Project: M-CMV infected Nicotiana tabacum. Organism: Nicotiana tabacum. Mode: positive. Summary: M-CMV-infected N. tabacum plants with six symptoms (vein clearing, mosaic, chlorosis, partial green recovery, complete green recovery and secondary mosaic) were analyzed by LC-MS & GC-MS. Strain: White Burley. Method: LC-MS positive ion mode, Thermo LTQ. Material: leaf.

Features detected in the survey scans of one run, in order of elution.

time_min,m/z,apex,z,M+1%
4.96,554.6,2.0e4,-,-
4.96,675.9,1.8e4,-,-
4.96,681.6,1.8e4,-,-
4.96,324.2,1.8e4,-,-
4.96,439.4,1.8e4,-,-
4.96,443.3,1.7e4,-,-
4.96,835.5,1.7e4,-,-
4.96,735.3,1.5e4,1,63
4.96,553.5,1.4e4,-,-
4.96,698.9,1.4e4,-,-
4.96,501.6,1.3e4,-,-
4.96,593.4,1.3e4,-,-
4.96,247.2,2.6e4,-,-
4.96,270.4,1.8e4,-,-
4.96,451.4,1.6e4,-,-
4.96,719.2,1.6e4,-,-
4.96,745.3,1.6e4,-,-
4.96,818.6,1.5e4,-,-
4.96,536.3,1.5e4,-,-
4.97,547.5,3.7e4,-,-
4.97,401.5,2.2e4,-,-
4.97,521.4,2.0e4,-,-
4.97,191.1,1.9e4,-,-
4.97,901.7,1.6e4,-,-
4.97,616.5,1.3e4,-,-
4.98,542.1,2.6e4,-,-
4.98,396.3,2.4e4,-,-
4.98,860.6,2.2e4,-,-
4.98,194.4,2.0e4,-,-
4.98,506.7,1.9e4,-,-
4.98,750.4,1.6e4,-,-
4.99,390.5,5.2e4,-,-
4.99,507.3,3.2e4,-,-
4.99,919.9,2.4e4,-,-
4.99,230.2,2.2e4,-,-
4.99,621.3,1.4e4,-,-
4.99,368.3,1.3e4,-,-
4.99,507.6,6.6e4,-,-
4.99,569.6,5.5e4,1,32
4.99,309.3,4.3e4,-,-
